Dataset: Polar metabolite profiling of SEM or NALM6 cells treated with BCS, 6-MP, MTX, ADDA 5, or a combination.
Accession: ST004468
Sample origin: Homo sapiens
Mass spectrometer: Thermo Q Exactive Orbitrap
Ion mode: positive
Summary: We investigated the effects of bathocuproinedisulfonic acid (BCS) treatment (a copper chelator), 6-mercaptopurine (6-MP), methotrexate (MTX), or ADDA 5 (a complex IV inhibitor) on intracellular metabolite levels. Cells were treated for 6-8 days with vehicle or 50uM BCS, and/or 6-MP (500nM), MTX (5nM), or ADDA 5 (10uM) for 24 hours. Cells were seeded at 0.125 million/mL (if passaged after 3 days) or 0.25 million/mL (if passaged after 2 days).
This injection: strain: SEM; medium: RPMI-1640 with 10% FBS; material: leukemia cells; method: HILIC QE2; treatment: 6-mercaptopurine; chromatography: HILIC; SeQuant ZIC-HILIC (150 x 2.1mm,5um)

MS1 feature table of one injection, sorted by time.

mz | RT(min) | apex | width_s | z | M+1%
157.013 | 8.58 | 3.2e5 | 9 | - | -
189.051 | 8.58 | 3.1e5 | 13 | - | -
111.008 | 8.58 | 3.0e5 | 16 | - | -
113.023 | 8.58 | 2.8e5 | 13 | - | -
100.039 | 8.58 | 2.5e5 | 15 | - | -
85.028 | 8.58 | 2.5e5 | 37 | - | -
143.034 | 8.58 | 2.2e5 | 15 | - | -
330.081 | 8.58 | 2.1e5 | 13 | - | -
207.061 | 8.58 | 2.0e5 | 30 | - | -
185.045 | 8.58 | 1.9e5 | 15 | - | -
407.081 | 8.58 | 1.8e5 | 12 | - | -
198.076 | 8.58 | 1.6e5 | 35 | - | -
177.066 | 8.58 | 1.6e5 | 26 | - | -
100.112 | 8.61 | 6.4e5 | 63 | - | -
225.072 | 8.61 | 4.9e5 | 15 | - | -
106.086 | 8.61 | 3.4e5 | 25 | - | -
132.059 | 8.61 | 2.1e5 | 9 | - | -
446.053 | 8.63 | 1.5e6 | 9 | - | -
717.060 | 8.63 | 1.5e6 | 9 | - | -
709.071 | 8.63 | 1.2e6 | 9 | - | -
444.056 | 8.63 | 1.2e6 | 9 | - | -
448.050 | 8.63 | 9.1e5 | 9 | - | -
499.057 | 8.63 | 8.3e5 | 7 | - | -
497.060 | 8.63 | 7.3e5 | 9 | - | -
366.132 | 8.63 | 6.6e5 | 10 | - | -
391.052 | 8.63 | 5.9e5 | 10 | - | -
203.076 | 8.63 | 5.7e5 | 9 | - | -
332.095 | 8.63 | 5.7e5 | 13 | - | -
310.112 | 8.63 | 5.6e5 | 15 | - | -
393.050 | 8.63 | 5.0e5 | 9 | - | -
719.057 | 8.63 | 5.0e5 | 12 | - | -
396.113 | 8.63 | 4.7e5 | 12 | - | -
203.075 | 8.63 | 4.0e5 | 12 | - | -
442.059 | 8.63 | 3.8e5 | 6 | - | -
85.040 | 8.63 | 3.7e5 | 18 | - | -
301.102 | 8.63 | 3.4e5 | 30 | - | -
332.146 | 8.63 | 3.1e5 | 15 | - | -
375.198 | 8.63 | 2.6e5 | 12 | - | -
138.066 | 8.63 | 2.2e5 | 21 | - | -
125.035 | 8.63 | 2.1e5 | 10 | - | -
306.014 | 8.63 | 1.5e5 | 6 | - | -
111.019 | 8.66 | 6.6e5 | 10 | - | -
285.046 | 8.66 | 5.1e5 | 10 | - | -
112.087 | 8.66 | 4.9e5 | 18 | - | -
111.092 | 8.66 | 3.2e5 | 18 | - | -
364.134 | 8.66 | 1.6e5 | 16 | - | -
197.056 | 8.68 | 1.5e6 | 10 | - | -
179.041 | 8.68 | 1.3e6 | 10 | - | -
139.050 | 8.68 | 1.0e6 | 25 | - | -
143.045 | 8.68 | 9.8e5 | 13 | - | -
412.117 | 8.68 | 4.0e5 | 7 | - | -
141.029 | 8.68 | 2.5e5 | 9 | - | -
221.077 | 8.68 | 1.6e5 | 18 | - | -
114.055 | 8.71 | 1.4e6 | 13 | - | -
122.096 | 8.71 | 1.2e6 | 212 | - | -
170.045 | 8.71 | 6.4e5 | 12 | - | -
258.098 | 8.71 | 6.4e5 | 18 | - | -
149.035 | 8.71 | 5.6e5 | 18 | - | -
204.064 | 8.71 | 5.2e5 | 12 | - | -
294.109 | 8.71 | 5.1e5 | 15 | - | -
261.060 | 8.71 | 3.4e5 | 46 | - | -
218.113 | 8.71 | 3.1e5 | 18 | - | -
310.123 | 8.71 | 3.0e5 | 7 | - | -
179.045 | 8.71 | 2.4e5 | 6 | - | -
176.092 | 8.71 | 2.3e5 | 12 | - | -
132.071 | 8.73 | 6.8e5 | 16 | - | -
135.095 | 8.73 | 3.3e5 | 13 | - | -
120.044 | 8.73 | 2.4e5 | 22 | - | -
123.080 | 8.76 | 1.5e5 | 10 | - | -
443.168 | 8.78 | 7.5e5 | 12 | - | -
322.124 | 8.78 | 7.1e5 | 13 | - | -
314.107 | 8.78 | 4.7e5 | 21 | - | -
306.100 | 8.78 | 1.5e5 | 13 | - | -
184.073 | 8.80 | 1.4e6 | 18 | - | -
251.123 | 8.80 | 1.3e6 | 12 | - | -
296.097 | 8.80 | 1.2e6 | 18 | 1 | 10
110.071 | 8.80 | 9.4e5 | 22 | - | -
280.091 | 8.80 | 8.3e5 | 15 | - | -
125.000 | 8.80 | 8.1e5 | 16 | - | -
159.076 | 8.80 | 5.6e5 | 18 | - | -
259.107 | 8.80 | 5.4e5 | 15 | - | -
164.085 | 8.80 | 5.4e5 | 19 | - | -
79.021 | 8.80 | 3.8e5 | 92 | - | -
363.069 | 8.80 | 2.4e5 | 10 | - | -
98.984 | 8.80 | 2.3e5 | 13 | - | -
432.143 | 8.80 | 1.9e5 | 7 | - | -
86.096 | 8.80 | 1.8e5 | 10 | - | -
391.063 | 8.80 | 1.7e5 | 13 | - | -
240.107 | 8.80 | 1.7e5 | 16 | - | -
200.184 | 8.80 | 1.6e5 | 29 | - | -
145.049 | 8.80 | 1.5e5 | 31 | - | -
141.999 | 8.80 | 1.3e5 | 10 | - | -
113.035 | 8.83 | 5.6e5 | 24 | - | -
199.060 | 8.83 | 4.2e5 | 22 | - | -
213.048 | 8.83 | 3.3e5 | 16 | - | -
319.063 | 8.85 | 8.1e5 | 28 | - | -
297.057 | 8.85 | 2.3e5 | 10 | - | -
212.103 | 8.85 | 2.2e5 | 32 | - | -
266.065 | 8.85 | 2.0e5 | 10 | - | -
258.132 | 8.85 | 2.0e5 | 13 | - | -
164.091 | 8.85 | 2.0e5 | 22 | - | -
181.049 | 8.85 | 1.7e5 | 13 | - | -
454.119 | 8.85 | 1.5e5 | 19 | - | -
240.050 | 8.85 | 1.4e5 | 18 | - | -
172.141 | 8.85 | 1.4e5 | 13 | - | -
231.061 | 8.85 | 1.4e5 | 13 | - | -
152.034 | 8.85 | 1.3e5 | 10 | - | -
390.059 | 8.88 | 1.1e6 | 15 | - | -
275.076 | 8.88 | 9.9e5 | 31 | 1 | 13
408.113 | 8.88 | 9.6e5 | 16 | 1 | 19
355.067 | 8.88 | 6.2e5 | 27 | - | -
395.014 | 8.88 | 3.6e5 | 18 | - | -
379.098 | 8.88 | 3.2e5 | 22 | - | -
309.129 | 8.88 | 3.0e5 | 15 | - | -
282.081 | 8.88 | 2.7e5 | 22 | - | -
355.022 | 8.88 | 2.6e5 | 18 | - | -
300.070 | 8.88 | 2.6e5 | 18 | - | -
284.076 | 8.88 | 2.2e5 | 12 | - | -
197.045 | 8.88 | 2.1e5 | 33 | - | -
414.059 | 8.88 | 1.7e5 | 9 | - | -
365.118 | 8.88 | 1.5e5 | 24 | - | -
232.101 | 8.88 | 1.4e5 | 22 | - | -
377.166 | 8.88 | 1.4e5 | 16 | - | -
333.128 | 8.88 | 1.2e5 | 9 | - | -
572.117 | 8.88 | 1.2e5 | 7 | - | -
293.086 | 8.90 | 9.1e5 | 21 | - | -
157.061 | 8.90 | 6.1e5 | 19 | - | -
386.118 | 8.90 | 2.5e5 | 21 | - | -
315.068 | 8.90 | 2.5e5 | 19 | - | -
407.129 | 8.90 | 2.4e5 | 16 | - | -
285.105 | 8.90 | 1.9e5 | 6 | - | -
380.167 | 8.90 | 1.5e5 | 25 | - | -
117.076 | 8.90 | 1.3e5 | 7 | - | -
250.111 | 8.93 | 9.1e5 | 37 | - | -
269.099 | 8.93 | 7.7e5 | 300 | - | -
380.081 | 8.93 | 6.9e5 | 16 | 1 | 14
207.098 | 8.93 | 6.5e5 | 15 | - | -
280.136 | 8.93 | 6.1e5 | 57 | - | -
228.196 | 8.93 | 6.0e5 | 49 | - | -
223.092 | 8.93 | 5.9e5 | 13 | - | -
265.111 | 8.93 | 5.7e5 | 22 | - | -
290.087 | 8.93 | 4.0e5 | 22 | - | -
429.125 | 8.93 | 3.4e5 | 12 | - | -
322.113 | 8.93 | 3.2e5 | 13 | - | -
405.208 | 8.93 | 3.2e5 | 15 | - | -
194.052 | 8.93 | 2.9e5 | 13 | - | -
343.076 | 8.93 | 2.9e5 | 15 | - | -
582.989 | 8.93 | 2.7e5 | 19 | - | -
345.091 | 8.93 | 2.5e5 | 16 | - | -
189.196 | 8.93 | 2.3e5 | 25 | - | -
122.071 | 8.93 | 2.3e5 | 31 | - | -
128.143 | 8.93 | 2.0e5 | 30 | - | -
227.055 | 8.93 | 1.8e5 | 16 | - | -
281.097 | 8.93 | 1.7e5 | 10 | - | -
358.073 | 8.93 | 1.6e5 | 16 | - | -
357.092 | 8.93 | 1.6e5 | 27 | - | -
360.092 | 8.93 | 1.5e5 | 21 | - | -
188.103 | 8.93 | 1.5e5 | 6 | - | -
428.093 | 8.93 | 1.5e5 | 10 | - | -
144.048 | 8.93 | 1.5e5 | 25 | - | -
788.614 | 8.93 | 1.3e5 | 15 | - | -
401.081 | 8.93 | 1.3e5 | 16 | - | -
181.097 | 8.95 | 1.1e6 | 25 | 1 | 11
391.097 | 8.95 | 7.5e5 | 10 | - | -
419.081 | 8.95 | 6.8e5 | 19 | 1 | 18
306.081 | 8.95 | 4.7e5 | 24 | - | -
214.032 | 8.95 | 4.7e5 | 15 | - | -
177.087 | 8.95 | 4.6e5 | 22 | - | -
119.045 | 8.95 | 3.7e5 | 15 | - | -
211.108 | 8.95 | 2.4e5 | 25 | - | -
165.066 | 8.95 | 2.4e5 | 16 | - | -
406.097 | 8.95 | 2.0e5 | 28 | - | -
445.108 | 8.95 | 1.5e5 | 15 | - | -
123.100 | 8.95 | 1.4e5 | 30 | - | -
248.035 | 8.98 | 4.0e5 | 10 | - | -
383.011 | 8.98 | 3.2e5 | 15 | - | -
379.086 | 8.98 | 2.7e5 | 15 | - | -
351.103 | 8.98 | 2.2e5 | 43 | - | -
301.066 | 8.98 | 1.9e5 | 16 | - | -
410.118 | 8.98 | 1.9e5 | 21 | - | -
229.129 | 8.98 | 1.5e5 | 9 | - | -
389.020 | 8.98 | 1.4e5 | 9 | - | -
353.118 | 9.00 | 3.0e5 | 35 | - | -
267.118 | 9.00 | 2.9e5 | 22 | - | -
123.040 | 9.00 | 2.7e5 | 21 | - | -
72.081 | 9.00 | 2.6e5 | 16 | - | -
269.106 | 9.00 | 2.5e5 | 37 | - | -
352.123 | 9.00 | 1.6e5 | 10 | - | -
243.097 | 9.05 | 7.7e5 | 22 | - | -
123.055 | 9.08 | 1.0e6 | 20 | - | -
136.062 | 9.08 | 6.4e5 | 16 | - | -
686.096 | 9.08 | 4.4e5 | 12 | - | -
428.036 | 9.08 | 3.5e5 | 15 | - | -
412.098 | 9.08 | 3.1e5 | 21 | - | -
332.561 | 9.08 | 3.1e5 | 10 | 2 | 57
150.128 | 9.08 | 2.2e5 | 47 | - | -
318.093 | 9.08 | 2.0e5 | 15 | - | -
330.081 | 9.08 | 1.4e5 | 19 | - | -
192.087 | 9.10 | 7.5e5 | 22 | - | -
437.092 | 9.10 | 7.4e5 | 19 | - | -
73.790 | 9.10 | 6.0e5 | 12 | - | -
420.331 | 9.10 | 5.1e5 | 182 | - | -
542.068 | 9.10 | 3.2e5 | 10 | - | -
190.050 | 9.10 | 1.8e5 | 19 | - | -
190.107 | 9.10 | 1.5e5 | 30 | - | -
434.112 | 9.10 | 1.3e5 | 10 | - | -
236.076 | 9.12 | 7.0e5 | 13 | - | -
110.027 | 9.12 | 3.1e5 | 12 | - | -
423.124 | 9.12 | 2.5e5 | 28 | - | -
130.032 | 9.12 | 2.5e5 | 19 | - | -
848.132 | 9.12 | 2.3e5 | 10 | - | -
399.250 | 9.12 | 1.8e5 | 19 | - | -
73.789 | 9.12 | 1.7e5 | 16 | - | -
195.123 | 9.12 | 1.6e5 | 31 | - | -
329.005 | 9.12 | 1.4e5 | 10 | - | -
228.232 | 9.12 | 1.4e5 | 13 | - | -
183.040 | 9.15 | 8.0e5 | 15 | - | -
130.060 | 9.15 | 7.6e5 | 12 | - | -
147.088 | 9.15 | 6.4e5 | 10 | - | -
147.066 | 9.15 | 5.0e5 | 16 | - | -
130.041 | 9.15 | 4.4e5 | 18 | - | -
147.094 | 9.15 | 3.5e5 | 16 | - | -
201.051 | 9.17 | 1.5e6 | 15 | - | -
419.315 | 9.17 | 6.7e5 | 600 | - | -
169.058 | 9.17 | 5.4e5 | 12 | - | -
147.064 | 9.17 | 4.5e5 | 9 | - | -
507.126 | 9.17 | 2.5e5 | 7 | - | -
950.819 | 9.17 | 2.5e5 | 15 | - | -
75.031 | 9.17 | 2.3e5 | 13 | - | -
150.027 | 9.17 | 2.2e5 | 69 | - | -
438.095 | 9.17 | 1.4e5 | 10 | - | -
219.061 | 9.20 | 1.3e6 | 16 | - | -
112.039 | 9.20 | 6.1e5 | 22 | - | -
85.052 | 9.20 | 3.9e5 | 16 | - | -
153.030 | 9.20 | 3.6e5 | 12 | - | -
80.049 | 9.20 | 2.7e5 | 16 | - | -
108.011 | 9.20 | 1.5e5 | 10 | - | -
120.044 | 9.20 | 1.3e5 | 9 | - | -
129.066 | 9.22 | 6.9e5 | 20 | - | -
136.112 | 9.22 | 3.2e5 | 68 | - | -
626.978 | 9.22 | 2.7e5 | 22 | - | -
456.058 | 9.22 | 2.4e5 | 32 | - | -
209.077 | 9.25 | 1.6e6 | 20 | - | -
131.047 | 9.25 | 1.5e6 | 15 | 1 | 10
85.048 | 9.25 | 1.2e6 | 9 | - | -
354.103 | 9.25 | 2.8e5 | 18 | - | -
451.119 | 9.25 | 2.7e5 | 31 | - | -
460.203 | 9.25 | 2.2e5 | 20 | - | -
172.141 | 9.25 | 1.8e5 | 18 | - | -
433.330 | 9.25 | 1.7e5 | 37 | - | -
391.018 | 9.25 | 1.6e5 | 26 | - | -
84.047 | 9.25 | 1.6e5 | 7 | - | -
289.237 | 9.27 | 5.2e5 | 612 | - | -
130.058 | 9.27 | 4.6e5 | 20 | - | -
147.086 | 9.27 | 3.6e5 | 19 | - | -
222.061 | 9.27 | 3.3e5 | 23 | - | -
416.067 | 9.27 | 3.2e5 | 22 | - | -
284.028 | 9.27 | 2.8e5 | 13 | - | -
312.054 | 9.27 | 1.7e5 | 13 | - | -
178.159 | 9.27 | 1.7e5 | 12 | - | -
202.082 | 9.27 | 1.7e5 | 10 | - | -
351.055 | 9.27 | 1.5e5 | 9 | - | -
144.982 | 9.29 | 4.5e5 | 44 | - | -
473.119 | 9.29 | 3.5e5 | 10 | - | -
434.093 | 9.29 | 3.0e5 | 19 | - | -
348.103 | 9.29 | 2.0e5 | 19 | - | -
130.069 | 9.29 | 1.9e5 | 13 | - | -
267.061 | 9.32 | 9.1e5 | 12 | - | -
344.072 | 9.32 | 5.6e5 | 15 | - | -
361.182 | 9.32 | 4.9e5 | 15 | - | -
365.104 | 9.32 | 4.4e5 | 13 | - | -
276.998 | 9.32 | 3.9e5 | 15 | - | -
237.006 | 9.32 | 3.7e5 | 15 | - | -
296.051 | 9.32 | 3.6e5 | 16 | - | -
312.082 | 9.32 | 2.7e5 | 19 | - | -
159.029 | 9.32 | 2.2e5 | 16 | - | -
216.070 | 9.32 | 1.8e5 | 10 | - | -
300.071 | 9.32 | 1.7e5 | 13 | - | -
360.060 | 9.34 | 1.3e6 | 20 | - | -
493.110 | 9.34 | 6.9e5 | 13 | - | -
362.060 | 9.34 | 6.6e5 | 19 | - | -
363.114 | 9.34 | 6.6e5 | 13 | - | -
265.103 | 9.34 | 6.0e5 | 25 | - | -
517.130 | 9.34 | 4.3e5 | 16 | - | -
551.073 | 9.34 | 4.0e5 | 19 | - | -
334.124 | 9.34 | 3.6e5 | 13 | - | -
567.050 | 9.34 | 2.7e5 | 20 | - | -
331.077 | 9.34 | 2.6e5 | 18 | - | -
344.097 | 9.34 | 2.5e5 | 28 | - | -
163.050 | 9.34 | 2.4e5 | 15 | - | -
223.071 | 9.34 | 2.2e5 | 12 | - | -
428.093 | 9.34 | 2.1e5 | 18 | - | -
332.097 | 9.34 | 1.8e5 | 15 | - | -
244.081 | 9.34 | 1.8e5 | 10 | - | -
198.076 | 9.34 | 1.8e5 | 15 | - | -
121.069 | 9.34 | 1.7e5 | 10 | - | -
370.097 | 9.34 | 1.4e5 | 15 | - | -
227.066 | 9.37 | 1.4e6 | 13 | - | -
129.018 | 9.37 | 1.3e6 | 19 | - | -
95.013 | 9.37 | 1.0e6 | 20 | - | -
311.050 | 9.37 | 9.5e5 | 13 | - | -
157.061 | 9.37 | 8.2e5 | 18 | - | -
179.045 | 9.37 | 8.0e5 | 12 | - | -
134.058 | 9.37 | 5.6e5 | 10 | - | -
324.092 | 9.37 | 5.0e5 | 19 | - | -
209.056 | 9.37 | 3.9e5 | 12 | - | -
337.095 | 9.37 | 3.8e5 | 12 | - | -
264.084 | 9.37 | 3.5e5 | 7 | - | -
177.066 | 9.37 | 3.3e5 | 15 | - | -
431.093 | 9.37 | 2.5e5 | 22 | - | -
255.016 | 9.37 | 2.4e5 | 13 | - | -
666.130 | 9.37 | 2.2e5 | 12 | - | -
435.019 | 9.37 | 1.8e5 | 12 | - | -
326.061 | 9.37 | 1.7e5 | 9 | - | -
363.092 | 9.37 | 1.4e5 | 12 | - | -
368.081 | 9.39 | 1.5e6 | 6 | - | -
291.082 | 9.39 | 1.4e6 | 13 | - | -
194.066 | 9.39 | 1.2e6 | 22 | - | -
197.056 | 9.39 | 1.0e6 | 12 | - | -
74.024 | 9.39 | 8.2e5 | 12 | - | -
375.040 | 9.39 | 7.6e5 | 23 | 1 | 24
394.078 | 9.39 | 7.2e5 | 6 | - | -
90.055 | 9.39 | 7.1e5 | 12 | - | -
206.066 | 9.39 | 6.1e5 | 10 | - | -
414.005 | 9.39 | 6.0e5 | 25 | - | -
365.082 | 9.39 | 4.7e5 | 16 | - | -
113.023 | 9.39 | 4.6e5 | 19 | - | -
421.107 | 9.39 | 3.9e5 | 19 | - | -
447.105 | 9.39 | 3.8e5 | 12 | - | -
234.061 | 9.39 | 3.7e5 | 25 | - | -
312.092 | 9.39 | 2.7e5 | 20 | - | -
367.098 | 9.39 | 2.7e5 | 23 | - | -
320.061 | 9.39 | 2.7e5 | 18 | - | -
165.066 | 9.39 | 2.4e5 | 22 | - | -
415.097 | 9.39 | 2.4e5 | 15 | - | -
456.072 | 9.39 | 2.3e5 | 18 | - | -
151.050 | 9.39 | 2.1e5 | 13 | - | -
380.118 | 9.39 | 2.1e5 | 13 | - | -
175.043 | 9.39 | 2.0e5 | 25 | - | -
346.087 | 9.39 | 2.0e5 | 20 | - | -
363.103 | 9.39 | 1.9e5 | 23 | - | -
199.071 | 9.39 | 1.9e5 | 10 | - | -
187.024 | 9.39 | 1.8e5 | 16 | - | -
228.050 | 9.39 | 1.7e5 | 16 | - | -
446.104 | 9.39 | 1.6e5 | 16 | - | -
232.101 | 9.39 | 1.5e5 | 16 | - | -
243.061 | 9.39 | 1.4e5 | 7 | - | -
303.082 | 9.42 | 1.5e6 | 13 | 1 | 13
88.039 | 9.42 | 1.3e6 | 12 | - | -
190.071 | 9.42 | 1.1e6 | 12 | - | -
429.059 | 9.42 | 1.1e6 | 12 | 1 | 17
199.021 | 9.42 | 9.9e5 | 16 | - | -
136.060 | 9.42 | 9.5e5 | 10 | - | -
351.043 | 9.42 | 9.3e5 | 13 | - | -
304.066 | 9.42 | 9.0e5 | 15 | 1 | 16
378.083 | 9.42 | 8.9e5 | 20 | - | -
381.113 | 9.42 | 8.0e5 | 20 | - | -
232.043 | 9.42 | 7.4e5 | 15 | - | -
86.060 | 9.42 | 5.8e5 | 12 | - | -
155.045 | 9.42 | 5.7e5 | 9 | - | -
295.113 | 9.42 | 5.6e5 | 22 | - | -
272.087 | 9.42 | 5.5e5 | 12 | - | -
204.044 | 9.42 | 4.7e5 | 15 | - | -
345.043 | 9.42 | 4.4e5 | 10 | - | -
133.057 | 9.42 | 4.2e5 | 7 | - | -
218.066 | 9.42 | 4.2e5 | 22 | - | -
170.045 | 9.42 | 4.0e5 | 13 | - | -
235.092 | 9.42 | 3.9e5 | 12 | - | -
171.029 | 9.42 | 3.8e5 | 9 | - | -
385.069 | 9.42 | 3.6e5 | 10 | - | -
230.027 | 9.42 | 3.4e5 | 15 | - | -
181.061 | 9.42 | 3.2e5 | 15 | - | -
262.103 | 9.42 | 3.1e5 | 18 | - | -
285.071 | 9.42 | 3.0e5 | 19 | - | -
214.032 | 9.42 | 2.8e5 | 13 | - | -
366.102 | 9.42 | 2.8e5 | 13 | - | -
377.086 | 9.42 | 2.8e5 | 22 | - | -
125.076 | 9.42 | 2.7e5 | 6 | - | -
359.108 | 9.42 | 2.6e5 | 19 | - | -
323.060 | 9.42 | 2.4e5 | 10 | - | -
349.087 | 9.42 | 2.4e5 | 26 | - | -
286.055 | 9.42 | 2.4e5 | 10 | - | -
474.082 | 9.42 | 2.4e5 | 12 | - | -
360.092 | 9.42 | 2.4e5 | 18 | - | -
452.103 | 9.42 | 2.4e5 | 15 | - | -
305.050 | 9.42 | 2.3e5 | 9 | - | -
111.008 | 9.42 | 2.3e5 | 25 | - | -
344.059 | 9.42 | 2.2e5 | 22 | - | -
204.087 | 9.42 | 2.1e5 | 20 | - | -
345.092 | 9.42 | 2.1e5 | 16 | - | -
448.120 | 9.42 | 2.1e5 | 18 | - | -
342.102 | 9.42 | 2.0e5 | 16 | - | -
124.063 | 9.42 | 2.0e5 | 18 | - | -
118.050 | 9.42 | 1.5e5 | 28 | - | -
332.061 | 9.42 | 1.4e5 | 13 | - | -
113.035 | 9.42 | 1.3e5 | 7 | - | -
231.061 | 9.44 | 1.4e6 | 9 | - | -
339.103 | 9.44 | 1.3e6 | 16 | - | -
185.056 | 9.44 | 1.2e6 | 18 | - | -
364.123 | 9.44 | 1.1e6 | 19 | - | -
